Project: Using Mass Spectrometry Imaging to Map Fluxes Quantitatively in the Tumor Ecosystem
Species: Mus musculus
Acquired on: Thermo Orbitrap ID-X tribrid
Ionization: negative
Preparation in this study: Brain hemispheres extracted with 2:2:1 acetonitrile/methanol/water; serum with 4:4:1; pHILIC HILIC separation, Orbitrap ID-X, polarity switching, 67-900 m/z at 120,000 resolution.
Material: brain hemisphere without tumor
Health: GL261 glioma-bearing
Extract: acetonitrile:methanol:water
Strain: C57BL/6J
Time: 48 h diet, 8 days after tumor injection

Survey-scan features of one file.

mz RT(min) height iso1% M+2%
176.934 7.07 8.6e3 - -
173.017 7.07 7.6e3 - -
230.992 7.07 7.2e3 - -
243.028 7.07 6.1e3 - -
613.140 7.07 5.7e3 22 -
293.176 7.07 4.6e3 - -
281.249 7.07 3.0e3 - -
180.952 7.07 2.5e3 - -
273.039 7.07 2.1e3 - -
267.074 7.07 1.8e3 - -
207.015 7.07 1.8e3 - -
334.880 7.10 1.9e4 - -
445.019 7.10 1.8e4 - -
80.963 7.10 9.6e3 - -
122.907 7.10 8.0e3 - -
613.144 7.10 5.5e3 23 -
118.952 7.10 5.4e3 - -
96.960 7.10 3.8e3 - -
140.918 7.10 3.7e3 - -
159.966 7.10 1.6e3 - -
390.900 7.13 1.2e4 - -
433.942 7.13 4.4e3 - -
194.901 7.13 3.1e3 - -
314.906 7.13 3.1e3 - -
78.962 7.13 2.7e3 - -
555.863 7.13 2.4e3 - -
337.092 7.13 2.0e3 - -
196.891 7.13 2.0e3 - -
178.885 7.13 1.9e3 - -
80.963 7.16 1.7e4 - -
292.919 7.16 1.5e4 - -
610.804 7.16 9.2e3 - -
512.822 7.16 8.9e3 - -
292.917 7.16 6.3e3 - -
629.901 7.16 5.7e3 - -
531.917 7.16 5.3e3 - -
335.967 7.16 5.2e3 - -
196.951 7.16 5.1e3 - -
488.880 7.16 4.7e3 - -
294.929 7.16 3.3e3 - -
194.942 7.16 3.3e3 - -
555.869 7.16 2.9e3 - -
574.965 7.16 2.4e3 - -
78.965 7.16 2.0e3 - -
78.966 7.16 1.9e3 - -
78.942 7.16 1.7e3 - -
78.976 7.16 1.5e3 - -
103.039 7.20 1.5e4 - -
390.903 7.20 1.3e4 - -
512.827 7.20 1.3e4 - -
531.924 7.20 6.7e3 - -
433.946 7.20 5.4e3 - -
672.944 7.20 3.5e3 - -
621.971 7.20 2.0e3 - -
79.963 7.20 1.9e3 - -
78.976 7.20 1.8e3 - -
78.942 7.20 1.7e3 - -
178.941 7.20 1.6e3 - -
370.912 7.20 1.4e3 - -
524.003 7.23 1.7e4 - -
346.058 7.23 1.1e4 - -
621.980 7.23 5.7e3 - -
219.979 7.23 5.7e3 - -
610.796 7.23 4.8e3 - -
118.952 7.23 4.8e3 - -
78.964 7.23 3.9e3 - -
130.999 7.23 2.5e3 - -
290.969 7.23 2.4e3 - -
653.847 7.23 2.1e3 - -
96.963 7.23 1.8e3 - -
665.024 7.23 1.6e3 - -
523.997 7.26 9.9e3 - -
322.045 7.26 8.8e3 - -
333.060 7.26 7.1e3 - -
346.056 7.26 5.6e3 - -
412.884 7.26 3.8e3 - -
420.023 7.26 3.0e3 - -
157.124 7.26 2.6e3 - -
78.955 7.26 2.4e3 - -
377.924 7.26 2.0e3 - -
229.013 7.29 1.4e4 - -
230.992 7.29 6.5e3 - -
326.990 7.29 5.6e3 - -
427.023 7.29 4.5e3 - -
161.046 7.32 1.9e4 - -
334.882 7.32 1.4e4 - -
333.061 7.32 1.3e4 - -
112.052 7.32 1.1e4 - -
163.025 7.32 1.1e4 - -
112.986 7.32 8.8e3 - -
133.010 7.32 7.5e3 - -
173.496 7.32 7.1e3 - -
179.053 7.32 6.4e3 - -
314.907 7.32 5.8e3 - -
238.978 7.32 3.8e3 - -
198.918 7.32 3.0e3 - -
133.002 7.32 2.7e3 - -
133.020 7.32 2.0e3 - -
394.849 7.32 1.8e3 - -
255.914 7.32 1.7e3 - -
103.039 7.35 1.7e4 - -
275.023 7.35 1.5e4 - -
116.929 7.35 1.3e4 - -
87.009 7.35 1.1e4 - -
135.030 7.35 8.4e3 - -
274.027 7.35 4.6e3 - -
316.954 7.35 2.8e3 - -
132.030 7.35 2.7e3 - -
74.991 7.35 2.7e3 - -
97.030 7.35 1.8e3 - -
296.871 7.35 1.7e3 - -
89.024 7.38 1.9e4 9 103
320.068 7.38 1.6e4 - -
71.014 7.38 1.4e4 - -
239.078 7.38 9.7e3 - -
225.062 7.38 9.1e3 - -
300.980 7.38 7.1e3 - -
126.905 7.38 7.0e3 - -
96.960 7.38 6.2e3 - -
75.962 7.38 5.6e3 - -
285.020 7.38 5.4e3 - -
133.007 7.38 5.0e3 - -
395.065 7.38 4.1e3 - -
272.935 7.38 3.2e3 - -
141.019 7.38 3.1e3 - -
560.136 7.38 3.1e3 - -
133.008 7.38 3.0e3 - -
223.047 7.38 2.9e3 - -
396.994 7.38 2.7e3 - -
174.954 7.38 2.3e3 - -
357.947 7.38 2.2e3 - -
398.958 7.38 2.1e3 - -
454.842 7.38 2.0e3 - -
176.944 7.38 2.0e3 - -
362.996 7.38 1.4e3 - -
351.075 7.38 1.4e3 - -
132.977 7.38 1.3e3 - -
132.556 7.38 1.3e3 - -
174.957 7.41 2.6e4 - -
163.025 7.41 2.1e4 - -
359.121 7.41 1.1e4 - -
299.015 7.41 1.0e4 - -
146.046 7.41 8.9e3 - -
216.929 7.41 8.9e3 - -
125.025 7.41 7.2e3 - -
278.982 7.41 7.0e3 - -
367.107 7.41 6.8e3 - -
75.009 7.41 6.6e3 - -
314.966 7.41 6.1e3 - -
357.001 7.41 5.9e3 - -
201.038 7.41 5.8e3 - -
435.122 7.41 5.5e3 - -
156.937 7.41 5.0e3 - -
124.008 7.41 4.8e3 - -
154.948 7.41 4.6e3 - -
320.076 7.41 4.3e3 - -
72.993 7.41 3.3e3 - -
274.873 7.41 3.3e3 - -
217.990 7.41 3.0e3 - -
235.914 7.41 3.0e3 - -
99.009 7.41 2.6e3 - -
337.001 7.41 2.5e3 - -
259.971 7.41 2.2e3 - -
143.035 7.41 2.0e3 - -
116.035 7.41 1.8e3 - -
133.021 7.41 1.8e3 - -
133.052 7.41 1.6e3 - -
313.970 7.41 1.5e3 - -
162.049 7.41 1.3e3 - -
207.015 7.44 2.5e4 5 -
234.914 7.44 2.4e4 - -
252.925 7.44 1.5e4 - -
299.016 7.44 1.3e4 - -
560.144 7.44 8.4e3 15 -
314.881 7.44 8.0e3 - -
236.989 7.44 7.6e3 - -
361.007 7.44 3.9e3 - -
283.031 7.44 3.9e3 - -
118.918 7.44 3.6e3 - -
261.039 7.44 3.6e3 - -
355.011 7.44 2.7e3 - -
263.039 7.44 2.2e3 - -
543.028 7.44 2.1e3 - -
175.947 7.44 2.1e3 - -
170.997 7.44 2.0e3 - -
221.013 7.44 2.0e3 - -
253.924 7.44 1.9e3 - -
245.028 7.44 1.8e3 - -
418.975 7.44 1.7e3 - -
235.992 7.44 1.7e3 - -
378.981 7.44 1.7e3 - -
342.058 7.44 1.6e3 - -
87.045 7.44 1.4e3 - -
205.036 7.48 1.3e4 - -
253.057 7.48 8.9e3 - -
134.047 7.48 7.5e3 - -
336.888 7.48 1.6e3 - -
565.014 7.48 1.6e3 - -
76.969 7.51 1.2e4 - -
189.052 7.51 1.1e4 - -
242.052 7.51 1.1e4 - -
149.009 7.51 1.1e4 - -
166.054 7.51 9.8e3 - -
99.926 7.51 6.7e3 - -
312.892 7.51 5.2e3 - -
123.902 7.51 4.3e3 - -
105.936 7.51 3.7e3 - -
74.025 7.51 3.4e3 - -
144.975 7.51 3.3e3 - -
169.098 7.51 1.4e3 - -
294.881 7.51 1.3e3 - -
93.001 7.54 2.5e4 - -
168.991 7.54 7.1e3 - -
100.986 7.54 6.4e3 - -
122.907 7.54 6.2e3 - -
92.022 7.54 5.1e3 - -
98.025 7.54 3.9e3 - -
118.951 7.54 3.8e3 - -
356.862 7.54 3.0e3 - -
90.971 7.54 2.4e3 - -
119.035 7.54 2.1e3 - -
140.917 7.54 2.1e3 - -
115.040 7.54 1.8e3 - -
194.940 7.54 1.6e3 - -
192.911 7.54 1.5e3 - -
289.033 7.57 1.7e4 - -
134.047 7.57 1.3e4 6 -
116.927 7.57 6.0e3 - -
330.902 7.57 5.2e3 - -
276.896 7.57 4.6e3 - -
147.030 7.57 4.3e3 - -
535.038 7.57 3.0e3 - -
129.019 7.57 3.0e3 - -
179.019 7.57 2.8e3 - -
238.911 7.57 2.4e3 - -
103.999 7.57 2.0e3 - -
260.125 7.57 1.8e3 - -
246.968 7.57 1.7e3 - -
270.935 7.57 1.4e3 - -
260.892 7.57 1.3e3 - -
231.135 7.60 1.5e4 12 -
319.044 7.60 1.4e4 7 -
241.012 7.60 1.4e4 - -
193.035 7.60 1.1e4 9 -
306.077 7.60 9.3e3 14 -
87.009 7.60 6.8e3 - -
118.918 7.60 5.1e3 - -
194.903 7.60 3.8e3 - -
136.962 7.60 3.6e3 - -
90.028 7.60 3.5e3 - -
685.006 7.60 3.5e3 - -
180.952 7.60 3.5e3 - -
314.890 7.60 3.0e3 - -
253.117 7.60 2.0e3 - -
221.030 7.64 1.2e4 - -
587.030 7.64 8.6e3 17 -
123.902 7.64 5.7e3 - -
266.088 7.64 5.4e3 - -
98.025 7.64 4.8e3 - -
221.060 7.64 4.3e3 - -
77.970 7.64 3.6e3 - -
149.045 7.64 3.1e3 - -
174.038 7.64 3.0e3 - -
145.014 7.64 2.7e3 - -
175.025 7.64 2.4e3 - -
348.912 7.64 2.4e3 - -
155.947 7.64 2.3e3 - -
143.108 7.64 2.0e3 - -
481.051 7.64 2.0e3 - -
267.072 7.64 1.9e3 - -
706.988 7.64 1.8e3 - -
254.016 7.64 1.7e3 - -
94.030 7.64 1.4e3 - -
86.025 7.64 1.3e3 - -
101.024 7.67 1.5e4 - -
179.020 7.67 1.4e4 - -
88.040 7.67 1.1e4 - -
282.020 7.67 8.3e3 - -
180.521 7.67 7.8e3 - -
191.020 7.67 7.6e3 - -
102.056 7.67 7.1e3 - -
85.030 7.67 4.2e3 - -
148.040 7.67 3.8e3 - -
74.025 7.67 2.9e3 - -
125.900 7.67 2.8e3 - -
289.115 7.67 2.6e3 - -
116.035 7.67 2.5e3 - -
111.020 7.67 2.2e3 - -
161.009 7.67 2.1e3 - -
80.975 7.67 2.0e3 - -
170.997 7.67 2.0e3 - -
101.061 7.67 1.9e3 - -
129.056 7.67 1.9e3 - -
131.035 7.67 1.8e3 - -
236.105 7.67 1.7e3 - -
199.170 7.67 1.7e3 - -
84.009 7.67 1.6e3 - -
149.046 7.67 1.5e3 - -
558.003 7.67 1.4e3 - -
109.041 7.67 1.4e3 - -
188.056 7.67 1.3e3 - -
460.028 7.70 1.7e4 10 -
112.986 7.70 1.6e4 - -
283.264 7.70 1.6e4 - -
362.041 7.70 1.6e4 31 -
99.926 7.70 1.2e4 - -
725.109 7.70 1.2e4 22 -
195.906 7.70 7.3e3 - -
83.025 7.70 6.7e3 - -
256.237 7.70 5.3e3 - -
747.092 7.70 5.0e3 25 -
93.019 7.70 4.8e3 - -
121.029 7.70 3.5e3 - -
519.995 7.70 3.3e3 - -
175.044 7.70 3.0e3 - -
538.015 7.70 2.5e3 - -
162.982 7.70 2.4e3 - -
90.513 7.70 1.9e3 - -
114.020 7.70 1.8e3 - -
155.002 7.70 1.8e3 - -
202.079 7.70 1.7e3 - -
195.051 7.70 1.3e3 - -
440.028 7.73 1.1e4 - -
482.010 7.73 8.1e3 15 -
130.087 7.73 3.7e3 - -
259.013 7.73 3.6e3 - -
91.040 7.73 3.2e3 - -
192.911 7.73 3.1e3 - -
282.085 7.73 3.0e3 - -
175.036 7.73 1.7e3 - -
461.976 7.73 1.5e3 - -
196.903 7.73 1.3e3 - -
845.065 7.73 1.3e3 - -
292.891 7.73 1.3e3 - -
166.054 7.76 1.6e4 - -
191.020 7.76 6.2e3 - -
406.014 7.76 5.5e3 - -
173.009 7.76 5.2e3 - -
154.062 7.76 3.6e3 - -
425.081 7.76 3.1e3 - -
96.985 7.76 2.6e3 - -
503.992 7.76 2.5e3 - -
400.007 7.76 2.4e3 - -
159.965 7.76 2.1e3 - -
90.010 7.76 1.4e3 - -
94.993 7.76 1.3e3 - -
126.905 7.80 1.6e4 - -
75.962 7.80 7.5e3 - -
87.009 7.80 7.4e3 - -
209.030 7.80 7.1e3 - -
536.069 7.80 5.9e3 - -
117.929 7.80 5.2e3 - -
180.952 7.80 3.4e3 - -
87.003 7.80 3.3e3 - -
90.971 7.80 3.3e3 - -
462.011 7.80 1.8e3 - -
252.983 7.80 1.6e3 - -
427.997 7.80 1.6e3 - -
156.946 7.83 2.3e4 - -
112.052 7.83 2.1e4 - -
402.995 7.83 1.3e4 - -
100.986 7.83 8.7e3 - -
156.944 7.83 3.6e3 - -
158.944 7.83 3.6e3 - -
78.967 7.83 2.9e3 - -
142.051 7.83 2.6e3 - -
110.025 7.83 1.7e3 - -
88.004 7.83 1.4e3 - -
168.981 7.83 1.3e3 - -
189.077 7.83 1.3e3 - -
95.980 7.86 1.6e4 - -
118.997 7.86 6.5e3 - -
173.009 7.86 5.9e3 - -
154.062 7.86 5.2e3 - -
85.029 7.86 5.0e3 - -
117.019 7.86 3.8e3 - -
265.020 7.86 3.6e3 - -
160.949 7.86 2.6e3 - -
130.051 7.86 1.8e3 - -
276.932 7.86 1.8e3 - -
256.896 7.86 1.8e3 - -
91.030 7.86 1.8e3 - -
102.020 7.86 1.7e3 - -
310.902 7.86 1.5e3 - -
258.904 7.86 1.3e3 - -
96.977 7.89 9.8e3 - -
281.005 7.89 8.9e3 - -
166.957 7.89 6.9e3 - -
102.056 7.89 6.7e3 - -
144.975 7.89 5.7e3 - -
105.936 7.89 5.2e3 - -
356.999 7.89 4.8e3 - -
196.929 7.89 4.6e3 - -
99.020 7.89 3.9e3 - -
173.957 7.89 3.9e3 - -
313.931 7.89 3.6e3 - -
155.947 7.89 3.6e3 - -
236.953 7.89 2.6e3 - -
378.981 7.89 2.4e3 - -
228.932 7.89 2.4e3 - -
